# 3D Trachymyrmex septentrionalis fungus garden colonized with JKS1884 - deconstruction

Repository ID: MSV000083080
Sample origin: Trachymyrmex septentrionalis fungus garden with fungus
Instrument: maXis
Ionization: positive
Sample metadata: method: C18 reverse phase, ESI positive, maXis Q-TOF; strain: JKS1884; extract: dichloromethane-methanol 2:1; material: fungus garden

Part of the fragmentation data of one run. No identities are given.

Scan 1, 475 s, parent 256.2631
ion 109.074: 51 | ion 111.113: 45 | ion 120.085: 60 | ion 135.064: 54 | ion 135.079: 44 | ion 145.086: 48 | ion 146.058: 39 | ion 154.154: 56
ion 157.097: 39 | ion 191.101: 48 | ion 191.162: 43 | ion 203.135: 39 | ion 212.240: 43 | ion 224.233: 43 | ion 238.249: 78 | ion 239.256: 100
ion 254.151: 52

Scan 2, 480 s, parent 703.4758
ion 139.037: 26 | ion 153.053: 34 | ion 209.116: 40 | ion 211.055: 55 | ion 223.130: 57 | ion 295.149: 28 | ion 303.157: 41 | ion 311.141: 31
ion 317.208: 26 | ion 323.144: 36 | ion 335.217: 49 | ion 391.244: 38 | ion 446.268: 37 | ion 463.264: 100 | ion 464.267: 40 | ion 486.296: 38
ion 502.359: 32 | ion 503.303: 28 | ion 527.291: 58 | ion 597.379: 48 | ion 615.386: 82 | ion 616.387: 36

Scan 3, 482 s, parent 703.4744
ion 207.099: 38 | ion 223.131: 15 | ion 263.125: 29 | ion 303.151: 14 | ion 317.207: 12 | ion 335.147: 24 | ion 335.220: 14 | ion 423.235: 14
ion 435.232: 21 | ion 445.256: 20 | ion 446.261: 20 | ion 459.269: 13 | ion 463.266: 49 | ion 475.268: 11 | ion 487.267: 100 | ion 488.268: 27
ion 557.342: 25 | ion 558.350: 14 | ion 575.356: 51 | ion 576.355: 17 | ion 597.371: 11 | ion 615.385: 24

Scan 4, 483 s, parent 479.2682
ion 111.047: 9 | ion 123.119: 9 | ion 140.076: 9 | ion 144.066: 9 | ion 161.091: 9 | ion 161.133: 10 | ion 173.131: 12 | ion 182.148: 9
ion 201.108: 9 | ion 202.106: 8 | ion 218.164: 11 | ion 231.211: 10 | ion 244.096: 11 | ion 256.179: 9 | ion 256.298: 10 | ion 262.126: 9
ion 277.193: 10 | ion 284.326: 27 | ion 343.199: 9 | ion 367.771: 9 | ion 477.403: 13 | ion 479.266: 100

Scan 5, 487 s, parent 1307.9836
ion 451.318: 100 | ion 452.321: 31 | ion 453.324: 5 | ion 469.329: 22 | ion 470.332: 7 | ion 471.334: 1 | ion 492.344: 1 | ion 879.649: 8
ion 880.652: 5 | ion 881.656: 1

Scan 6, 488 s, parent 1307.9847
ion 451.317: 100 | ion 452.321: 30 | ion 453.324: 4 | ion 469.329: 23 | ion 470.334: 6 | ion 471.335: 2 | ion 492.346: 2 | ion 879.653: 5
ion 880.659: 4

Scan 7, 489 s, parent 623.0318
ion 289.942: 6 | ion 290.926: 4 | ion 291.937: 5 | ion 311.948: 4 | ion 329.960: 5 | ion 331.953: 14 | ion 351.962: 8 | ion 353.956: 5
ion 373.962: 4 | ion 393.969: 22 | ion 413.976: 16 | ion 415.972: 11 | ion 455.987: 18 | ion 457.983: 6 | ion 475.993: 24 | ion 477.989: 39
ion 540.006: 100 | ion 541.009: 12 | ion 558.016: 34 | ion 559.020: 4 | ion 620.705: 4 | ion 623.032: 99

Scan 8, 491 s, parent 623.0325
ion 269.938: 4 | ion 287.950: 4 | ion 289.946: 8 | ion 290.929: 4 | ion 291.933: 4 | ion 331.953: 11 | ion 333.951: 4 | ion 351.960: 9
ion 353.957: 6 | ion 393.972: 24 | ion 413.976: 14 | ion 415.973: 11 | ion 455.988: 21 | ion 457.982: 6 | ion 475.994: 23 | ion 477.989: 43
ion 478.983: 4 | ion 540.006: 94 | ion 541.007: 10 | ion 558.017: 34 | ion 620.708: 5 | ion 623.032: 100

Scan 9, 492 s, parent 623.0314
ion 289.943: 6 | ion 329.957: 4 | ion 331.952: 13 | ion 333.948: 4 | ion 351.960: 9 | ion 353.956: 6 | ion 373.964: 5 | ion 393.969: 25
ion 395.967: 6 | ion 413.977: 16 | ion 415.972: 15 | ion 455.987: 22 | ion 457.979: 6 | ion 475.993: 22 | ion 477.988: 44 | ion 478.987: 5
ion 540.006: 100 | ion 541.009: 12 | ion 558.016: 31 | ion 559.014: 4 | ion 620.702: 5 | ion 623.032: 93

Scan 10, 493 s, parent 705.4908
ion 207.098: 27 | ion 211.057: 14 | ion 223.129: 19 | ion 263.124: 24 | ion 279.156: 12 | ion 311.146: 12 | ion 335.147: 13 | ion 335.217: 17
ion 340.391: 13 | ion 423.234: 13 | ion 445.257: 22 | ion 463.265: 91 | ion 464.268: 22 | ion 475.266: 21 | ion 487.266: 100 | ion 488.269: 22
ion 557.348: 22 | ion 575.356: 47 | ion 576.361: 19 | ion 599.397: 13 | ion 617.403: 58 | ion 618.406: 20

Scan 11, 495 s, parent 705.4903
ion 139.037: 28 | ion 195.099: 40 | ion 207.100: 83 | ion 211.058: 32 | ion 223.131: 26 | ion 263.127: 60 | ion 322.137: 32 | ion 335.147: 66
ion 340.393: 27 | ion 406.231: 31 | ion 423.239: 70 | ion 435.239: 51 | ion 463.261: 74 | ion 487.261: 100 | ion 557.342: 54 | ion 558.349: 26
ion 559.360: 38 | ion 575.358: 65 | ion 576.357: 28 | ion 577.366: 50 | ion 578.369: 32 | ion 617.405: 31

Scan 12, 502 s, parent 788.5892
ion 126.090: 4 | ion 138.091: 21 | ion 156.101: 7 | ion 184.073: 100 | ion 185.077: 7 | ion 257.227: 11 | ion 261.219: 6 | ion 273.220: 13
ion 274.253: 12 | ion 275.235: 14 | ion 278.246: 7 | ion 282.277: 4 | ion 290.248: 17 | ion 291.237: 6 | ion 292.258: 7 | ion 300.290: 24
ion 301.290: 5 | ion 308.259: 11 | ion 438.360: 4 | ion 464.372: 5 | ion 574.515: 7 | ion 608.523: 6

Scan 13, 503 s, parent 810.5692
ion 184.075: 14 | ion 185.043: 26 | ion 201.037: 88 | ion 202.044: 27 | ion 203.052: 58 | ion 312.117: 28 | ion 313.126: 21 | ion 330.150: 17
ion 348.284: 52 | ion 418.327: 44 | ion 419.333: 16 | ion 432.343: 36 | ion 448.338: 13 | ion 582.359: 29 | ion 610.391: 28 | ion 611.396: 22
ion 640.404: 27 | ion 664.403: 100 | ion 665.406: 31 | ion 792.561: 18 | ion 808.558: 17 | ion 810.572: 100

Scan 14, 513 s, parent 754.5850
ion 105.074: 6 | ion 119.089: 7 | ion 137.130: 7 | ion 159.118: 7 | ion 180.135: 10 | ion 184.073: 100 | ion 191.181: 6 | ion 193.204: 6
ion 245.223: 6 | ion 257.223: 13 | ion 258.230: 6 | ion 274.253: 14 | ion 275.234: 14 | ion 276.240: 6 | ion 276.268: 21 | ion 340.391: 6
ion 354.404: 23 | ion 460.362: 6 | ion 556.494: 7 | ion 575.518: 10 | ion 576.516: 10 | ion 577.509: 8

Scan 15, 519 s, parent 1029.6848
ion 317.204: 29 | ion 333.202: 20 | ion 335.217: 20 | ion 571.358: 22 | ion 613.367: 20 | ion 627.390: 18 | ion 629.371: 28 | ion 643.379: 22
ion 644.385: 17 | ion 683.423: 20 | ion 699.428: 17 | ion 755.477: 21 | ion 781.490: 22 | ion 783.501: 17 | ion 813.481: 19 | ion 853.513: 27
ion 867.565: 17 | ion 869.574: 22 | ion 941.595: 100 | ion 942.612: 33 | ion 943.600: 17 | ion 1029.690: 81

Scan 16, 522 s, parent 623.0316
ion 269.937: 5 | ion 287.946: 5 | ion 289.941: 8 | ion 290.929: 5 | ion 331.952: 12 | ion 351.959: 11 | ion 353.954: 6 | ion 373.963: 5
ion 393.970: 23 | ion 395.965: 5 | ion 413.977: 14 | ion 415.971: 14 | ion 455.987: 24 | ion 457.983: 8 | ion 475.994: 25 | ion 477.989: 43
ion 478.987: 5 | ion 540.006: 100 | ion 541.008: 14 | ion 558.017: 36 | ion 620.705: 8 | ion 623.033: 95

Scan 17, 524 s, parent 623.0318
ion 287.948: 4 | ion 289.944: 4 | ion 331.952: 7 | ion 333.950: 4 | ion 351.961: 5 | ion 353.958: 4 | ion 393.969: 18 | ion 413.976: 13
ion 415.973: 12 | ion 455.987: 13 | ion 457.985: 4 | ion 475.991: 18 | ion 477.989: 34 | ion 478.987: 4 | ion 540.006: 85 | ion 541.011: 12
ion 558.018: 31 | ion 559.016: 4 | ion 620.709: 8 | ion 623.033: 100

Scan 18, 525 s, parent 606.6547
ion 121.068: 3 | ion 267.269: 8 | ion 274.250: 3 | ion 280.263: 5 | ion 282.316: 2 | ion 284.331: 3 | ion 323.329: 6 | ion 324.328: 3
ion 326.343: 3 | ion 439.202: 10 | ion 460.331: 8 | ion 461.349: 3 | ion 495.267: 29 | ion 496.265: 10 | ion 551.330: 12 | ion 552.329: 4
ion 590.658: 3 | ion 603.434: 2 | ion 604.421: 3 | ion 604.641: 4 | ion 604.681: 4 | ion 606.655: 100

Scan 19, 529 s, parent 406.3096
ion 188.108: 9 | ion 198.126: 7 | ion 209.118: 4 | ion 209.136: 5 | ion 210.129: 6 | ion 227.136: 4 | ion 235.140: 5 | ion 248.146: 5
ion 251.140: 4 | ion 251.165: 4 | ion 254.156: 6 | ion 266.152: 11 | ion 267.161: 5 | ion 268.164: 4 | ion 280.168: 9 | ion 281.176: 6
ion 362.285: 19 | ion 363.288: 4 | ion 378.274: 5 | ion 388.298: 5 | ion 389.299: 5 | ion 406.309: 100

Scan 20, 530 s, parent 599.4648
ion 107.087: 1 | ion 110.074: 1 | ion 124.084: 1 | ion 125.046: 1 | ion 147.119: 1 | ion 157.141: 1 | ion 191.104: 1 | ion 206.103: 1
ion 245.233: 1 | ion 298.298: 1 | ion 300.296: 2 | ion 312.328: 2 | ion 317.207: 2 | ion 319.223: 35 | ion 320.227: 15 | ion 321.232: 3
ion 342.355: 1 | ion 472.303: 1 | ion 578.625: 1 | ion 596.607: 3 | ion 597.438: 4 | ion 599.461: 100

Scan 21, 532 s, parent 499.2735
ion 123.081: 2 | ion 124.085: 3 | ion 157.098: 2 | ion 193.156: 2 | ion 199.109: 2 | ion 204.149: 2 | ion 219.172: 35 | ion 276.240: 2
ion 284.335: 5 | ion 292.229: 3 | ion 300.326: 5 | ion 347.186: 2 | ion 367.175: 2 | ion 376.350: 2 | ion 495.320: 2 | ion 496.536: 5
ion 496.578: 5 | ion 497.542: 4 | ion 499.272: 100

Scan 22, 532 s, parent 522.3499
ion 95.086: 24 | ion 133.060: 18 | ion 136.054: 20 | ion 147.121: 26 | ion 161.096: 35 | ion 217.107: 19 | ion 239.105: 24 | ion 253.040: 45
ion 254.049: 21 | ion 254.093: 17 | ion 268.292: 37 | ion 270.312: 53 | ion 284.326: 45 | ion 296.337: 25 | ion 298.348: 22 | ion 306.135: 25
ion 309.099: 26 | ion 340.393: 18 | ion 365.161: 30 | ion 367.169: 19 | ion 520.389: 29 | ion 520.571: 100

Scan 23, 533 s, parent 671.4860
ion 209.114: 10 | ion 211.058: 7 | ion 247.130: 15 | ion 303.157: 8 | ion 317.207: 9 | ion 335.219: 18 | ion 337.271: 12 | ion 359.253: 9
ion 391.245: 9 | ion 418.267: 19 | ion 431.277: 32 | ion 432.278: 7 | ion 445.290: 10 | ion 487.338: 13 | ion 531.363: 7 | ion 541.386: 8
ion 542.393: 28 | ion 543.393: 10 | ion 583.396: 100 | ion 584.400: 39 | ion 653.475: 15 | ion 671.483: 26

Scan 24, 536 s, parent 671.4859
ion 207.100: 14 | ion 211.056: 2 | ion 263.125: 10 | ion 335.144: 3 | ion 335.216: 4 | ion 337.277: 4 | ion 338.278: 1 | ion 349.160: 2
ion 359.254: 2 | ion 391.206: 2 | ion 431.277: 2 | ion 449.244: 2 | ion 531.367: 2 | ion 541.342: 2 | ion 542.346: 2 | ion 543.364: 100
ion 544.366: 30 | ion 545.377: 5 | ion 575.506: 2 | ion 583.399: 2 | ion 653.477: 2 | ion 671.482: 3

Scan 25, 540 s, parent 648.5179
ion 100.112: 9 | ion 113.099: 10 | ion 164.080: 10 | ion 173.134: 14 | ion 222.108: 17 | ion 271.151: 9 | ion 284.258: 15 | ion 340.394: 16
ion 363.168: 18 | ion 411.243: 10 | ion 430.250: 11 | ion 479.435: 12 | ion 504.363: 100 | ion 505.298: 10 | ion 505.369: 39 | ion 519.357: 16
ion 558.364: 9 | ion 608.412: 11 | ion 630.496: 10 | ion 645.482: 19 | ion 646.476: 26 | ion 646.714: 18

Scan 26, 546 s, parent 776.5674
ion 97.101: 1 | ion 107.084: 2 | ion 120.090: 2 | ion 135.117: 2 | ion 159.118: 2 | ion 184.075: 4 | ion 219.101: 2 | ion 298.074: 1
ion 299.061: 4 | ion 355.067: 3 | ion 463.286: 4 | ion 464.282: 3 | ion 465.308: 2 | ion 479.274: 2 | ion 563.302: 2 | ion 606.420: 2
ion 606.602: 2 | ion 614.518: 3 | ion 688.420: 2 | ion 773.558: 2 | ion 774.547: 2 | ion 776.564: 100

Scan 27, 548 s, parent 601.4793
ion 133.099: 1 | ion 278.211: 2 | ion 283.289: 1 | ion 293.295: 1 | ion 301.214: 1 | ion 303.226: 1 | ion 319.221: 14 | ion 320.226: 2
ion 321.237: 28 | ion 322.187: 1 | ion 322.245: 11 | ion 326.385: 2 | ion 405.255: 1 | ion 411.356: 3 | ion 487.412: 2 | ion 501.425: 1
ion 571.411: 1 | ion 598.447: 2 | ion 599.402: 2 | ion 599.471: 4 | ion 599.507: 3 | ion 601.479: 100

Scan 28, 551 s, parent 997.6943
ion 317.205: 30 | ion 335.218: 54 | ion 405.222: 29 | ion 445.257: 57 | ion 557.344: 49 | ion 613.368: 30 | ion 629.368: 75 | ion 645.398: 27
ion 669.402: 95 | ion 670.404: 46 | ion 685.469: 42 | ion 739.475: 60 | ion 740.480: 53 | ion 757.483: 50 | ion 763.486: 33 | ion 781.492: 100
ion 782.492: 62 | ion 851.570: 44 | ion 869.580: 38 | ion 909.611: 75 | ion 910.611: 46 | ion 997.700: 74

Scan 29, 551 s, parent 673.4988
ion 153.054: 12 | ion 195.102: 15 | ion 209.116: 21 | ion 211.059: 22 | ion 247.128: 18 | ion 267.123: 13 | ion 303.156: 16 | ion 305.247: 12
ion 317.209: 14 | ion 335.181: 12 | ion 335.223: 18 | ion 339.293: 13 | ion 391.244: 24 | ion 420.285: 19 | ion 433.293: 48 | ion 434.298: 13
ion 489.353: 15 | ion 544.404: 42 | ion 585.411: 100 | ion 586.413: 23 | ion 655.491: 13 | ion 673.505: 25

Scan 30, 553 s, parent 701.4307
ion 95.084: 2 | ion 109.103: 3 | ion 137.097: 3 | ion 137.122: 3 | ion 138.137: 3 | ion 161.064: 3 | ion 191.145: 3 | ion 221.146: 3
ion 253.153: 3 | ion 276.100: 3 | ion 280.291: 3 | ion 283.208: 3 | ion 284.315: 3 | ion 285.152: 2 | ion 359.030: 4 | ion 391.298: 3
ion 436.302: 3 | ion 453.402: 3 | ion 469.340: 3 | ion 600.502: 3 | ion 606.548: 3 | ion 701.429: 100

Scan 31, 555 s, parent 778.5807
ion 496.323: 1 | ion 778.581: 100

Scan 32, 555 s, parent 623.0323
ion 287.947: 5 | ion 289.943: 8 | ion 290.930: 5 | ion 291.936: 5 | ion 329.959: 4 | ion 331.951: 10 | ion 351.959: 9 | ion 353.955: 5
ion 373.966: 4 | ion 393.970: 25 | ion 395.967: 6 | ion 413.975: 19 | ion 415.974: 15 | ion 455.987: 20 | ion 457.988: 6 | ion 475.992: 21
ion 477.990: 37 | ion 540.006: 100 | ion 541.005: 11 | ion 558.016: 35 | ion 620.703: 18 | ion 623.031: 86

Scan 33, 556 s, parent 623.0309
ion 247.933: 5 | ion 287.947: 7 | ion 289.940: 6 | ion 291.939: 6 | ion 331.953: 17 | ion 333.945: 5 | ion 351.956: 7 | ion 353.956: 7
ion 393.970: 24 | ion 395.965: 5 | ion 413.975: 14 | ion 415.973: 16 | ion 455.986: 19 | ion 457.981: 9 | ion 475.991: 25 | ion 477.990: 43
ion 540.006: 96 | ion 541.006: 11 | ion 558.016: 35 | ion 559.019: 6 | ion 620.703: 21 | ion 623.030: 100

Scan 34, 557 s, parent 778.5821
ion 149.138: 1 | ion 168.152: 1 | ion 180.135: 1 | ion 184.070: 1 | ion 233.187: 1 | ion 241.142: 1 | ion 253.193: 1 | ion 263.235: 1
ion 293.210: 1 | ion 297.190: 1 | ion 337.272: 1 | ion 427.300: 1 | ion 433.299: 1 | ion 459.341: 1 | ion 465.292: 1 | ion 496.315: 1
ion 598.501: 1 | ion 613.482: 1 | ion 760.567: 1 | ion 775.554: 1 | ion 776.572: 1 | ion 778.580: 100

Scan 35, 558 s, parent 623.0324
ion 268.297: 7 | ion 269.936: 5 | ion 282.282: 5 | ion 287.946: 5 | ion 289.945: 9 | ion 331.953: 10 | ion 351.956: 7 | ion 373.965: 5
ion 393.971: 18 | ion 413.975: 14 | ion 415.972: 13 | ion 455.987: 17 | ion 457.985: 5 | ion 475.992: 22 | ion 476.995: 4 | ion 477.988: 37
ion 478.988: 5 | ion 540.005: 100 | ion 541.009: 12 | ion 558.017: 36 | ion 620.705: 21 | ion 623.032: 97

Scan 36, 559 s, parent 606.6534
ion 99.080: 1 | ion 109.106: 2 | ion 135.118: 2 | ion 165.127: 2 | ion 177.056: 2 | ion 259.209: 2 | ion 267.268: 7 | ion 268.301: 2
ion 270.274: 1 | ion 282.315: 2 | ion 284.327: 2 | ion 296.328: 3 | ion 323.330: 4 | ion 324.332: 2 | ion 328.355: 1 | ion 338.208: 1
ion 352.397: 2 | ion 479.451: 1 | ion 590.650: 2 | ion 603.397: 2 | ion 604.674: 4 | ion 606.655: 100

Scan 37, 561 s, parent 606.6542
ion 161.095: 2 | ion 179.147: 2 | ion 267.268: 8 | ion 270.313: 2 | ion 277.210: 2 | ion 282.281: 3 | ion 284.329: 3 | ion 296.329: 4
ion 311.253: 1 | ion 323.335: 4 | ion 324.328: 1 | ion 326.378: 1 | ion 338.370: 1 | ion 340.395: 3 | ion 352.388: 2 | ion 354.372: 2
ion 437.190: 1 | ion 565.384: 2 | ion 565.486: 1 | ion 590.647: 4 | ion 604.645: 5 | ion 606.653: 100

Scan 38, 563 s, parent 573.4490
ion 107.091: 6 | ion 123.040: 4 | ion 137.100: 4 | ion 138.128: 3 | ion 175.109: 3 | ion 185.982: 3 | ion 261.155: 5 | ion 270.322: 5
ion 276.279: 4 | ion 277.220: 4 | ion 278.135: 4 | ion 295.243: 3 | ion 317.209: 69 | ion 318.211: 17 | ion 319.219: 3 | ion 321.234: 4
ion 326.380: 5 | ion 344.177: 3 | ion 429.334: 3 | ion 444.378: 5 | ion 473.356: 5 | ion 573.447: 100

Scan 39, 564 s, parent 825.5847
ion 195.099: 10 | ion 335.217: 24 | ion 461.258: 9 | ion 485.356: 12 | ion 513.357: 22 | ion 514.362: 12 | ion 529.347: 10 | ion 545.355: 13
ion 572.372: 17 | ion 585.377: 24 | ion 641.435: 10 | ion 655.446: 10 | ion 656.458: 13 | ion 685.457: 10 | ion 696.495: 28 | ion 697.499: 17
ion 737.498: 100 | ion 738.502: 27 | ion 739.509: 13 | ion 807.571: 34 | ion 808.576: 18 | ion 825.589: 46

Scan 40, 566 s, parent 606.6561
ion 97.068: 2 | ion 97.106: 1 | ion 109.103: 1 | ion 121.100: 1 | ion 267.268: 8 | ion 268.271: 2 | ion 270.300: 1 | ion 284.330: 4
ion 294.311: 2 | ion 323.328: 6 | ion 324.332: 2 | ion 326.382: 1 | ion 328.362: 2 | ion 353.397: 1 | ion 354.367: 1 | ion 590.610: 1
ion 590.658: 2 | ion 603.492: 2 | ion 604.502: 3 | ion 604.647: 3 | ion 604.691: 2 | ion 606.654: 100

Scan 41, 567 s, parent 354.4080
ion 96.080: 1 | ion 102.094: 1 | ion 266.287: 1 | ion 284.292: 2 | ion 294.279: 1 | ion 298.315: 1 | ion 299.311: 1 | ion 312.366: 1
ion 317.211: 1 | ion 324.359: 1 | ion 336.356: 1 | ion 352.353: 1 | ion 354.407: 100

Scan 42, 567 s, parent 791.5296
ion 184.075: 2 | ion 199.030: 2 | ion 239.238: 2 | ion 263.240: 1 | ion 293.163: 1 | ion 293.213: 1 | ion 337.268: 2 | ion 338.278: 2
ion 435.264: 2 | ion 483.284: 2 | ion 491.296: 1 | ion 507.287: 2 | ion 511.284: 13 | ion 512.289: 5 | ion 535.284: 19 | ion 536.290: 7
ion 537.293: 4 | ion 615.496: 7 | ion 616.499: 5 | ion 713.647: 2 | ion 789.578: 1 | ion 791.527: 100

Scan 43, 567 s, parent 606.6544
ion 254.073: 2 | ion 267.269: 5 | ion 282.315: 2 | ion 284.323: 2 | ion 296.335: 4 | ion 323.330: 8 | ion 326.380: 2 | ion 340.383: 2
ion 352.388: 4 | ion 353.394: 2 | ion 354.373: 2 | ion 439.193: 1 | ion 495.254: 1 | ion 495.285: 1 | ion 523.598: 1 | ion 549.326: 1
ion 551.336: 1 | ion 590.655: 3 | ion 591.665: 2 | ion 603.485: 1 | ion 604.660: 6 | ion 606.655: 100

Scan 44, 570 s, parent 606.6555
ion 95.088: 2 | ion 250.107: 2 | ion 267.271: 4 | ion 268.270: 3 | ion 296.329: 2 | ion 306.288: 2 | ion 321.233: 3 | ion 323.192: 6
ion 323.329: 7 | ion 324.201: 3 | ion 325.210: 13 | ion 326.216: 2 | ion 340.386: 2 | ion 352.386: 2 | ion 352.406: 2 | ion 590.645: 2
ion 591.664: 2 | ion 603.499: 7 | ion 604.508: 6 | ion 604.615: 2 | ion 604.660: 5 | ion 606.656: 100

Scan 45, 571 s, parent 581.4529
ion 95.086: 7 | ion 123.115: 4 | ion 267.263: 6 | ion 268.297: 11 | ion 282.281: 8 | ion 284.338: 4 | ion 295.304: 8 | ion 296.326: 5
ion 300.323: 29 | ion 301.214: 100 | ion 302.220: 17 | ion 303.229: 28 | ion 314.300: 4 | ion 323.325: 4 | ion 324.356: 14 | ion 326.341: 5
ion 352.398: 7 | ion 562.631: 4 | ion 578.511: 7 | ion 578.629: 73 | ion 579.505: 9 | ion 579.628: 72

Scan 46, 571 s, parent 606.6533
ion 109.102: 2 | ion 262.244: 2 | ion 267.267: 9 | ion 268.284: 2 | ion 284.325: 2 | ion 296.332: 2 | ion 297.333: 3 | ion 298.315: 2
ion 323.193: 7 | ion 323.331: 6 | ion 324.201: 2 | ion 324.331: 2 | ion 325.213: 7 | ion 326.215: 4 | ion 340.396: 2 | ion 352.392: 4
ion 590.652: 2 | ion 603.503: 2 | ion 604.500: 2 | ion 604.617: 3 | ion 604.669: 4 | ion 606.653: 100

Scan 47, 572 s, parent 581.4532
ion 252.267: 6 | ion 265.259: 6 | ion 268.300: 10 | ion 279.223: 6 | ion 282.281: 19 | ion 295.296: 6 | ion 296.327: 11 | ion 300.325: 36
ion 301.213: 94 | ion 301.337: 13 | ion 302.225: 14 | ion 303.229: 18 | ion 310.306: 10 | ion 323.332: 6 | ion 324.363: 9 | ion 562.606: 7
ion 562.645: 10 | ion 564.541: 6 | ion 578.646: 100 | ion 579.386: 7 | ion 579.625: 63 | ion 579.645: 58

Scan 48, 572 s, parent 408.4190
ion 116.106: 8 | ion 131.114: 9 | ion 139.131: 8 | ion 140.143: 6 | ion 152.140: 9 | ion 156.141: 45 | ion 158.189: 16 | ion 166.161: 7
ion 199.066: 7 | ion 206.115: 8 | ion 243.149: 7 | ion 282.311: 8 | ion 284.281: 15 | ion 284.326: 9 | ion 293.168: 9 | ion 352.392: 23
ion 366.370: 10 | ion 380.429: 7 | ion 408.419: 100

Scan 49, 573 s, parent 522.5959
ion 153.025: 3 | ion 202.106: 2 | ion 208.214: 2 | ion 217.127: 3 | ion 254.280: 3 | ion 268.276: 4 | ion 268.301: 8 | ion 270.318: 6
ion 271.326: 3 | ion 282.313: 2 | ion 283.276: 3 | ion 284.330: 2 | ion 296.341: 4 | ion 299.056: 4 | ion 328.355: 10 | ion 356.385: 7
ion 392.363: 2 | ion 447.184: 2 | ion 457.365: 6 | ion 458.372: 2 | ion 520.580: 10 | ion 522.602: 100

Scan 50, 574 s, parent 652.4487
ion 191.172: 3 | ion 356.388: 4 | ion 383.137: 14 | ion 384.148: 4 | ion 439.201: 56 | ion 440.205: 12 | ion 495.266: 100 | ion 496.221: 3
ion 496.267: 30 | ion 497.270: 7 | ion 551.333: 58 | ion 552.329: 20 | ion 553.335: 3 | ion 607.390: 30 | ion 608.399: 10 | ion 609.386: 3
ion 648.743: 5 | ion 649.439: 3 | ion 649.742: 18 | ion 650.681: 5 | ion 650.740: 8 | ion 652.439: 4

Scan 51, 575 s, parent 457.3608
ion 104.031: 2 | ion 139.111: 2 | ion 149.062: 2 | ion 153.021: 2 | ion 167.069: 2 | ion 183.117: 2 | ion 218.144: 2 | ion 268.304: 2
ion 282.315: 10 | ion 300.325: 72 | ion 301.329: 28 | ion 302.336: 3 | ion 319.109: 2 | ion 328.075: 2 | ion 328.358: 3 | ion 329.167: 2
ion 356.387: 3 | ion 401.264: 2 | ion 411.363: 2 | ion 454.494: 2 | ion 455.381: 2 | ion 457.361: 100

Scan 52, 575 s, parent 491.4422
ion 95.082: 10 | ion 98.088: 11 | ion 109.070: 15 | ion 111.076: 14 | ion 151.103: 10 | ion 168.140: 15 | ion 171.118: 10 | ion 218.045: 10
ion 236.157: 10 | ion 268.294: 13 | ion 278.277: 12 | ion 309.815: 13 | ion 314.815: 11 | ion 318.787: 19 | ion 323.991: 10 | ion 340.392: 14
ion 359.811: 10 | ion 363.783: 24 | ion 408.447: 11 | ion 431.364: 12 | ion 489.437: 13 | ion 491.444: 100

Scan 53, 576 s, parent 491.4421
ion 109.104: 9 | ion 122.063: 7 | ion 125.117: 10 | ion 145.086: 8 | ion 214.117: 7 | ion 242.282: 9 | ion 250.139: 11 | ion 285.827: 7
ion 307.187: 10 | ion 316.790: 7 | ion 324.367: 8 | ion 336.793: 10 | ion 339.291: 7 | ion 341.825: 7 | ion 379.821: 11 | ion 406.453: 8
ion 431.269: 8 | ion 488.829: 8 | ion 489.302: 9 | ion 489.414: 13 | ion 489.467: 9 | ion 491.441: 100

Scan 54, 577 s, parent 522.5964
ion 161.019: 2 | ion 163.068: 1 | ion 194.188: 7 | ion 232.179: 1 | ion 240.277: 1 | ion 268.301: 5 | ion 270.317: 7 | ion 271.332: 2
ion 282.315: 3 | ion 284.342: 1 | ion 296.329: 3 | ion 300.321: 2 | ion 328.359: 4 | ion 352.404: 1 | ion 356.382: 2 | ion 411.447: 1
ion 457.368: 5 | ion 506.563: 1 | ion 506.589: 1 | ion 520.260: 1 | ion 520.585: 6 | ion 522.594: 100

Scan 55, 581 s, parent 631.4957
ion 342.223: 2 | ion 362.192: 6 | ion 418.245: 20 | ion 419.252: 5 | ion 474.312: 100 | ion 475.316: 27 | ion 476.319: 5 | ion 530.375: 63
ion 531.380: 25 | ion 532.383: 4 | ion 586.373: 1 | ion 586.438: 39 | ion 587.438: 16 | ion 588.444: 2 | ion 631.489: 2

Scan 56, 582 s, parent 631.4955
ion 123.061: 2 | ion 126.140: 3 | ion 163.079: 2 | ion 325.209: 4 | ion 326.379: 3 | ion 362.181: 3 | ion 398.293: 3 | ion 418.245: 24
ion 419.254: 11 | ion 474.217: 2 | ion 474.314: 100 | ion 475.313: 42 | ion 476.319: 3 | ion 530.376: 70 | ion 531.377: 20 | ion 532.384: 3
ion 586.436: 48 | ion 587.437: 11 | ion 588.443: 3 | ion 593.412: 3 | ion 629.548: 5 | ion 631.501: 2

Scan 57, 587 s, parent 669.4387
ion 127.107: 4 | ion 137.036: 4 | ion 182.011: 4 | ion 190.161: 4 | ion 191.097: 4 | ion 211.198: 4 | ion 215.127: 4 | ion 240.262: 4
ion 265.193: 5 | ion 283.071: 4 | ion 300.328: 4 | ion 343.334: 4 | ion 344.338: 5 | ion 453.211: 5 | ion 509.284: 15 | ion 511.280: 5
ion 533.478: 5 | ion 566.345: 7 | ion 622.027: 8 | ion 666.747: 6 | ion 667.345: 5 | ion 669.439: 100

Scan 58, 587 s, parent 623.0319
ion 282.280: 8 | ion 287.950: 6 | ion 289.941: 6 | ion 291.937: 11 | ion 300.291: 7 | ion 300.327: 12 | ion 329.959: 6 | ion 331.956: 7
ion 351.956: 5 | ion 353.954: 6 | ion 393.968: 15 | ion 411.978: 7 | ion 413.978: 12 | ion 415.966: 9 | ion 455.989: 17 | ion 475.991: 13
ion 477.988: 40 | ion 540.005: 100 | ion 541.012: 14 | ion 558.016: 30 | ion 620.705: 46 | ion 623.032: 88

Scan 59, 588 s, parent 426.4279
ion 100.072: 6 | ion 121.104: 5 | ion 126.129: 4 | ion 146.117: 7 | ion 198.220: 5 | ion 200.244: 6 | ion 254.249: 8 | ion 256.260: 5
ion 270.273: 5 | ion 280.299: 11 | ion 281.303: 6 | ion 282.309: 9 | ion 284.288: 5 | ion 296.294: 12 | ion 298.308: 38 | ion 314.308: 9
ion 324.364: 5 | ion 336.364: 7 | ion 338.375: 11 | ion 339.377: 5 | ion 409.456: 6 | ion 424.487: 100

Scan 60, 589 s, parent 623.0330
ion 125.991: 6 | ion 282.279: 8 | ion 288.931: 6 | ion 289.942: 6 | ion 300.289: 8 | ion 300.326: 9 | ion 331.950: 12 | ion 373.965: 8
ion 393.974: 15 | ion 413.978: 13 | ion 415.976: 19 | ion 455.986: 16 | ion 457.983: 8 | ion 475.989: 16 | ion 477.986: 43 | ion 478.974: 6
ion 540.007: 100 | ion 541.014: 12 | ion 558.020: 28 | ion 620.629: 8 | ion 620.704: 34 | ion 623.032: 88

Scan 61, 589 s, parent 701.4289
ion 143.091: 3 | ion 151.150: 3 | ion 167.100: 3 | ion 195.169: 2 | ion 203.109: 3 | ion 225.060: 3 | ion 239.234: 2 | ion 240.253: 3
ion 283.298: 3 | ion 295.148: 2 | ion 301.289: 3 | ion 313.282: 3 | ion 317.166: 3 | ion 339.286: 3 | ion 369.398: 2 | ion 377.336: 3
ion 593.350: 2 | ion 680.617: 2 | ion 685.597: 3 | ion 699.472: 3 | ion 699.570: 3 | ion 701.430: 100

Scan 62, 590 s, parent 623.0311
ion 282.279: 13 | ion 289.943: 16 | ion 300.291: 11 | ion 300.324: 9 | ion 331.953: 23 | ion 333.953: 9 | ion 351.962: 8 | ion 373.961: 7
ion 393.973: 31 | ion 395.964: 10 | ion 413.979: 11 | ion 415.974: 18 | ion 455.989: 31 | ion 457.986: 7 | ion 475.994: 31 | ion 477.991: 47
ion 540.006: 100 | ion 541.001: 16 | ion 558.018: 42 | ion 559.016: 8 | ion 620.707: 53 | ion 623.031: 92

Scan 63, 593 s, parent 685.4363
ion 121.105: 2 | ion 173.099: 5 | ion 211.154: 2 | ion 293.285: 2 | ion 307.260: 28 | ion 308.272: 4 | ion 325.218: 3 | ion 332.112: 3
ion 375.296: 4 | ion 376.204: 3 | ion 376.312: 5 | ion 417.312: 3 | ion 421.276: 4 | ion 423.212: 5 | ion 560.506: 3 | ion 563.495: 3
ion 574.312: 3 | ion 629.381: 22 | ion 630.366: 4 | ion 631.370: 6 | ion 683.467: 3 | ion 685.435: 100
